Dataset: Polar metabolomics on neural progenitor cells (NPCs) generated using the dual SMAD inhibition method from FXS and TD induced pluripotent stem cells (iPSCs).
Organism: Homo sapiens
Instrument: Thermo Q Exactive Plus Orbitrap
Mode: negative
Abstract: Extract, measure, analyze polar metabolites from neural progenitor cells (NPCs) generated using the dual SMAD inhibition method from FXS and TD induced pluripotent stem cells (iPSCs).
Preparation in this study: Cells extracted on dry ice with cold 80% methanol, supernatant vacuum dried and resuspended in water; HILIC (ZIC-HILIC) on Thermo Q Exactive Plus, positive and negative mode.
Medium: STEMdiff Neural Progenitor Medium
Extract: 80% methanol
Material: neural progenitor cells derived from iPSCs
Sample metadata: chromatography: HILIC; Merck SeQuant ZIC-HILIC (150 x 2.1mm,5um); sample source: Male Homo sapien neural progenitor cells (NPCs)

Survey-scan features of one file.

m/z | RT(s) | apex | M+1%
271.975 | 312 | 1.5e5 | -
175.098 | 312 | 1.4e5 | -
112.014 | 312 | 1.4e5 | -
271.132 | 312 | 1.4e5 | -
254.116 | 312 | 1.4e5 | -
235.083 | 312 | 1.3e5 | -
151.061 | 313 | 5.9e5 | -
137.046 | 313 | 5.3e5 | -
89.050 | 313 | 4.3e5 | -
126.030 | 313 | 4.1e5 | -
79.029 | 313 | 3.8e5 | -
170.046 | 313 | 3.8e5 | -
258.921 | 313 | 3.5e5 | -
117.044 | 313 | 3.5e5 | -
132.038 | 313 | 3.3e5 | -
121.003 | 313 | 3.2e5 | -
167.056 | 313 | 3.1e5 | -
187.081 | 313 | 3.1e5 | -
153.066 | 313 | 2.6e5 | -
206.068 | 313 | 2.4e5 | -
137.054 | 313 | 2.3e5 | -
88.616 | 313 | 2.2e5 | -
197.057 | 313 | 2.2e5 | -
119.048 | 313 | 2.0e5 | -
131.060 | 313 | 1.9e5 | -
93.027 | 313 | 1.7e5 | -
192.041 | 313 | 1.7e5 | -
166.025 | 313 | 1.7e5 | -
336.899 | 313 | 1.7e5 | -
96.031 | 313 | 1.5e5 | -
289.986 | 313 | 1.5e5 | -
178.081 | 313 | 1.4e5 | -
304.053 | 313 | 1.3e5 | -
276.932 | 314 | 1.4e5 | -
194.056 | 315 | 2.4e5 | -
149.071 | 315 | 2.1e5 | -
201.041 | 315 | 1.7e5 | -
186.066 | 315 | 1.5e5 | -
190.081 | 315 | 1.5e5 | -
162.041 | 315 | 1.5e5 | -
232.120 | 315 | 1.3e5 | -
188.065 | 315 | 1.3e5 | -
103.039 | 316 | 4.1e5 | -
283.164 | 316 | 3.1e5 | 10
134.054 | 316 | 2.2e5 | -
199.098 | 316 | 1.7e5 | -
143.070 | 316 | 1.5e5 | -
80.964 | 318 | 5.6e5 | -
91.039 | 318 | 2.2e5 | -
106.043 | 318 | 2.2e5 | -
231.023 | 318 | 1.3e5 | -
146.965 | 319 | 9.0e5 | -
235.953 | 319 | 3.9e5 | -
313.931 | 319 | 2.1e5 | -
281.051 | 321 | 2.6e5 | -
152.001 | 321 | 1.9e5 | -
322.069 | 322 | 6.7e5 | 7
218.054 | 322 | 2.1e5 | -
299.066 | 322 | 2.6e5 | -
411.057 | 323 | 6.5e5 | 15
280.079 | 323 | 2.9e5 | -
456.154 | 324 | 1.8e5 | -
519.155 | 324 | 1.5e5 | -
109.003 | 325 | 2.1e5 | -
437.053 | 325 | 1.8e5 | -
757.254 | 325 | 1.8e5 | -
117.019 | 326 | 5.8e5 | -
154.061 | 326 | 4.2e5 | -
110.071 | 326 | 3.9e5 | -
419.043 | 326 | 3.4e5 | 19
220.084 | 326 | 2.3e5 | -
148.070 | 326 | 2.1e5 | -
215.068 | 326 | 2.1e5 | -
197.058 | 326 | 1.9e5 | -
192.077 | 326 | 1.7e5 | -
207.052 | 326 | 1.6e5 | -
139.014 | 326 | 1.4e5 | -
735.268 | 328 | 2.0e5 | -
94.037 | 328 | 2.0e5 | -
678.306 | 328 | 1.7e5 | 33
163.070 | 329 | 1.5e5 | -
79.953 | 330 | 3.5e5 | -
182.963 | 330 | 1.6e5 | -
235.327 | 331 | 3.5e5 | -
238.875 | 331 | 3.3e5 | -
335.068 | 331 | 1.6e5 | -
237.068 | 332 | 5.8e5 | -
237.118 | 332 | 3.8e5 | -
169.097 | 332 | 2.1e5 | -
277.071 | 332 | 1.9e5 | -
115.002 | 332 | 1.6e5 | -
478.188 | 333 | 5.1e5 | -
237.050 | 333 | 4.1e5 | -
155.045 | 333 | 2.4e5 | -
230.104 | 334 | 4.8e5 | -
251.105 | 334 | 3.4e5 | -
244.083 | 334 | 2.9e5 | -
234.100 | 334 | 1.8e5 | -
94.003 | 335 | 1.2e6 | -
117.019 | 335 | 8.7e5 | -
104.024 | 335 | 6.8e5 | -
89.013 | 335 | 5.8e5 | -
97.003 | 335 | 5.4e5 | -
84.027 | 335 | 5.2e5 | -
229.084 | 335 | 5.0e5 | -
253.086 | 335 | 4.6e5 | -
252.100 | 335 | 4.2e5 | -
185.046 | 335 | 4.1e5 | -
240.099 | 335 | 3.8e5 | -
217.073 | 335 | 3.3e5 | -
473.175 | 335 | 3.0e5 | -
127.014 | 335 | 2.5e5 | -
180.041 | 335 | 2.5e5 | -
72.008 | 335 | 2.4e5 | -
97.106 | 335 | 2.2e5 | -
264.100 | 335 | 2.2e5 | -
258.099 | 335 | 2.1e5 | -
156.040 | 335 | 2.1e5 | -
137.054 | 335 | 1.9e5 | -
93.027 | 335 | 1.9e5 | -
130.050 | 335 | 1.8e5 | -
112.003 | 335 | 1.7e5 | -
254.079 | 335 | 1.6e5 | -
305.127 | 335 | 1.4e5 | -
251.070 | 335 | 3.5e5 | -
414.156 | 335 | 3.0e5 | -
299.092 | 336 | 5.7e5 | -
237.107 | 337 | 9.2e5 | -
237.072 | 337 | 8.2e5 | -
235.326 | 337 | 4.7e5 | -
238.876 | 337 | 4.5e5 | -
124.047 | 337 | 2.1e5 | -
226.073 | 339 | 5.6e5 | -
243.099 | 339 | 5.5e5 | -
255.100 | 339 | 5.5e5 | -
236.977 | 339 | 4.9e5 | -
223.073 | 339 | 4.5e5 | -
189.041 | 339 | 4.4e5 | -
227.104 | 339 | 3.8e5 | -
132.039 | 339 | 3.7e5 | -
267.100 | 339 | 3.7e5 | -
282.111 | 339 | 3.3e5 | -
249.089 | 339 | 3.3e5 | -
269.081 | 339 | 3.2e5 | -
222.078 | 339 | 3.2e5 | -
257.115 | 339 | 3.1e5 | -
237.061 | 339 | 2.7e5 | -
280.095 | 339 | 2.5e5 | -
294.111 | 339 | 2.4e5 | -
278.116 | 339 | 2.4e5 | -
250.084 | 339 | 2.4e5 | -
231.088 | 339 | 2.4e5 | -
257.079 | 339 | 2.3e5 | -
122.024 | 339 | 2.1e5 | -
281.116 | 339 | 2.0e5 | -
253.121 | 339 | 1.9e5 | -
287.126 | 339 | 1.9e5 | -
260.077 | 339 | 1.8e5 | -
221.067 | 339 | 1.8e5 | -
275.047 | 339 | 1.6e5 | -
290.116 | 339 | 1.5e5 | -
254.116 | 339 | 1.4e5 | -
241.120 | 339 | 1.4e5 | -
80.964 | 340 | 6.2e5 | -
237.064 | 340 | 4.4e5 | -
212.074 | 340 | 2.2e5 | -
193.065 | 340 | 1.6e5 | -
146.024 | 340 | 1.4e5 | -
171.102 | 342 | 1.9e5 | -
126.904 | 342 | 1.6e5 | -
235.324 | 342 | 2.3e5 | -
238.878 | 342 | 2.3e5 | -
185.111 | 343 | 1.7e5 | -
143.070 | 343 | 1.3e5 | -
148.043 | 345 | 9.7e5 | -
411.108 | 345 | 3.7e5 | -
735.267 | 345 | 1.9e5 | -
124.059 | 345 | 1.6e5 | -
103.039 | 345 | 1.5e5 | -
239.140 | 345 | 1.5e5 | -
513.146 | 345 | 3.8e5 | -
448.179 | 345 | 2.9e5 | -
498.176 | 346 | 8.3e5 | -
189.003 | 346 | 4.3e5 | -
499.167 | 346 | 3.8e5 | 23
85.003 | 346 | 1.6e5 | -
164.071 | 346 | 1.6e5 | -
237.065 | 346 | 1.5e5 | -
204.052 | 346 | 1.3e5 | -
382.129 | 346 | 2.1e5 | -
236.977 | 346 | 1.6e5 | -
428.134 | 346 | 1.5e5 | -
203.082 | 347 | 1.0e6 | -
425.172 | 347 | 6.6e5 | 15
117.019 | 347 | 5.1e5 | -
757.253 | 347 | 1.7e5 | -
106.043 | 347 | 1.6e5 | -
419.043 | 348 | 4.7e5 | 21
220.083 | 349 | 2.0e5 | -
148.070 | 349 | 1.4e5 | -
519.155 | 349 | 1.9e5 | -
437.053 | 349 | 1.8e5 | -
411.057 | 350 | 1.2e6 | 20
160.070 | 350 | 2.2e5 | -
182.963 | 350 | 1.7e5 | -
163.050 | 350 | 1.3e5 | -
336.057 | 350 | 4.6e5 | -
187.072 | 352 | 1.1e6 | -
384.145 | 352 | 3.1e5 | 13
413.053 | 352 | 1.4e5 | -
85.003 | 353 | 1.8e5 | -
171.102 | 353 | 1.4e5 | -
104.034 | 354 | 4.4e5 | -
299.066 | 354 | 2.7e5 | -
176.001 | 354 | 2.3e5 | -
102.055 | 354 | 1.8e5 | -
106.043 | 354 | 1.5e5 | -
84.044 | 356 | 4.2e5 | -
489.035 | 356 | 2.2e5 | -
406.127 | 356 | 5.6e5 | 15
124.990 | 357 | 1.3e6 | -
320.062 | 357 | 4.1e5 | -
134.046 | 357 | 2.3e5 | -
204.052 | 357 | 1.9e5 | -
194.056 | 357 | 1.7e5 | -
192.088 | 357 | 1.7e5 | -
166.025 | 357 | 1.6e5 | -
179.093 | 357 | 1.5e5 | -
181.051 | 357 | 1.5e5 | -
174.030 | 357 | 1.4e5 | -
201.041 | 357 | 1.3e5 | -
178.081 | 357 | 1.3e5 | -
119.034 | 359 | 2.9e5 | -
315.081 | 359 | 2.7e5 | 9
168.027 | 360 | 3.7e5 | -
208.020 | 360 | 1.5e5 | -
203.067 | 362 | 3.5e5 | -
167.034 | 362 | 3.0e5 | -
320.011 | 362 | 3.0e5 | 7
215.104 | 362 | 1.3e5 | -
207.052 | 362 | 1.3e5 | -
93.044 | 363 | 2.5e5 | -
197.057 | 363 | 2.0e5 | -
164.057 | 363 | 2.0e5 | -
215.057 | 363 | 1.7e5 | -
209.067 | 363 | 1.6e5 | -
122.054 | 363 | 1.6e5 | -
132.029 | 363 | 1.6e5 | -
188.082 | 363 | 1.5e5 | -
154.025 | 363 | 1.5e5 | -
170.071 | 363 | 1.4e5 | -
214.109 | 363 | 1.4e5 | -
160.087 | 363 | 1.4e5 | -
131.060 | 363 | 1.4e5 | -
242.078 | 363 | 1.3e5 | -
195.067 | 366 | 1.4e5 | -
279.164 | 369 | 2.0e5 | 9
301.024 | 369 | 1.7e5 | -
108.995 | 370 | 6.9e5 | -
95.979 | 370 | 4.6e5 | -
157.024 | 370 | 2.5e5 | -
164.071 | 370 | 1.3e5 | -
243.062 | 373 | 1.7e5 | -
134.054 | 373 | 1.6e5 | -
101.034 | 373 | 1.5e5 | -
127.075 | 373 | 1.4e5 | -
109.003 | 374 | 3.4e5 | -
139.014 | 374 | 2.1e5 | -
209.067 | 374 | 1.6e5 | -
201.041 | 374 | 1.4e5 | -
180.957 | 374 | 1.3e5 | -
169.097 | 376 | 1.8e5 | -
83.032 | 376 | 1.6e5 | -
192.033 | 377 | 7.5e5 | -
151.025 | 377 | 1.7e5 | -
228.932 | 377 | 1.6e5 | -
384.061 | 377 | 1.5e5 | -
227.093 | 377 | 1.4e5 | -
294.994 | 379 | 5.7e5 | -
212.074 | 379 | 1.6e5 | -
206.046 | 379 | 1.3e5 | -
372.971 | 379 | 4.8e5 | -
171.102 | 380 | 1.7e5 | -
78.958 | 380 | 1.3e5 | -
213.089 | 382 | 1.1e6 | -
94.003 | 382 | 1.1e6 | -
135.055 | 382 | 9.9e5 | -
225.089 | 382 | 9.8e5 | 11
200.094 | 382 | 9.8e5 | -
152.045 | 382 | 9.8e5 | -
117.019 | 382 | 9.6e5 | -
158.046 | 382 | 9.6e5 | -
201.078 | 382 | 9.5e5 | -
135.030 | 382 | 9.4e5 | -
166.061 | 382 | 8.6e5 | -
191.057 | 382 | 8.0e5 | -
188.057 | 382 | 7.9e5 | -
113.034 | 382 | 7.8e5 | -
159.030 | 382 | 7.5e5 | -
160.062 | 382 | 7.4e5 | -
174.066 | 382 | 7.3e5 | -
76.003 | 382 | 7.0e5 | -
115.014 | 382 | 6.8e5 | -
179.057 | 382 | 6.7e5 | -
162.077 | 382 | 6.6e5 | -
147.030 | 382 | 6.6e5 | -
132.019 | 382 | 6.6e5 | -
211.073 | 382 | 6.5e5 | -
135.066 | 382 | 6.4e5 | -
155.035 | 382 | 6.4e5 | -
193.072 | 382 | 6.1e5 | -
243.100 | 382 | 5.9e5 | -
177.041 | 382 | 5.7e5 | -
199.073 | 382 | 5.3e5 | -
188.093 | 382 | 5.3e5 | -
142.040 | 382 | 5.2e5 | -
255.100 | 382 | 5.2e5 | -
137.046 | 382 | 4.9e5 | -
143.035 | 382 | 4.9e5 | -
149.035 | 382 | 4.7e5 | -
104.024 | 382 | 4.6e5 | -
185.046 | 382 | 4.4e5 | -
100.003 | 382 | 4.2e5 | -
232.084 | 382 | 3.9e5 | -
100.998 | 382 | 3.8e5 | -
217.073 | 382 | 3.8e5 | -
79.029 | 382 | 3.8e5 | -
242.105 | 382 | 3.7e5 | -
213.078 | 382 | 3.6e5 | -
126.030 | 382 | 3.6e5 | -
223.073 | 382 | 3.5e5 | -
201.089 | 382 | 3.4e5 | -
94.040 | 382 | 3.3e5 | -
207.088 | 382 | 3.3e5 | -
170.046 | 382 | 3.2e5 | -
219.088 | 382 | 3.1e5 | -
119.035 | 382 | 3.1e5 | -
212.057 | 382 | 3.1e5 | -
246.100 | 382 | 3.1e5 | -
72.992 | 382 | 3.0e5 | -
227.068 | 382 | 3.0e5 | -
141.066 | 382 | 3.0e5 | -
178.072 | 382 | 3.0e5 | -
197.083 | 382 | 2.9e5 | -
167.056 | 382 | 2.9e5 | -
197.057 | 382 | 2.9e5 | -
127.014 | 382 | 2.8e5 | -
144.019 | 382 | 2.7e5 | -
258.100 | 382 | 2.7e5 | -
187.098 | 382 | 2.6e5 | -
174.041 | 382 | 2.6e5 | -
192.088 | 382 | 2.5e5 | -
188.046 | 382 | 2.4e5 | -
259.095 | 382 | 2.4e5 | -
153.066 | 382 | 2.3e5 | -
180.041 | 382 | 2.3e5 | -
151.070 | 382 | 2.3e5 | -
206.068 | 382 | 2.2e5 | -
181.051 | 382 | 2.2e5 | -
268.095 | 382 | 2.2e5 | -
209.067 | 382 | 2.1e5 | -
294.111 | 382 | 2.1e5 | -
256.095 | 382 | 2.0e5 | -
112.003 | 382 | 2.0e5 | -
129.029 | 382 | 2.0e5 | -
234.099 | 382 | 2.0e5 | -
242.068 | 382 | 2.0e5 | -
181.072 | 382 | 2.0e5 | -
139.061 | 382 | 2.0e5 | -
229.073 | 382 | 2.0e5 | -
278.116 | 382 | 2.0e5 | -
250.085 | 382 | 1.9e5 | -
296.127 | 382 | 1.9e5 | -
179.093 | 382 | 1.9e5 | -
235.074 | 382 | 1.8e5 | -
156.041 | 382 | 1.8e5 | -
226.084 | 382 | 1.7e5 | -
280.096 | 382 | 1.7e5 | -
248.079 | 382 | 1.6e5 | -
252.089 | 382 | 1.6e5 | -
285.111 | 382 | 1.6e5 | -
263.105 | 382 | 1.5e5 | -
176.093 | 382 | 1.5e5 | -
245.104 | 382 | 1.4e5 | -
371.975 | 382 | 1.4e5 | -
228.100 | 382 | 1.3e5 | -
264.100 | 382 | 1.9e5 | -
146.035 | 383 | 1.3e6 | -
216.089 | 383 | 1.2e6 | -
119.024 | 383 | 1.1e6 | -
150.030 | 383 | 1.1e6 | -
184.062 | 383 | 1.1e6 | -
164.046 | 383 | 1.1e6 | -
116.024 | 383 | 1.0e6 | -
190.073 | 383 | 1.0e6 | -
214.073 | 383 | 9.8e5 | -
210.078 | 383 | 9.7e5 | -
133.059 | 383 | 9.1e5 | -
228.089 | 383 | 8.4e5 | 13
183.067 | 383 | 8.4e5 | -
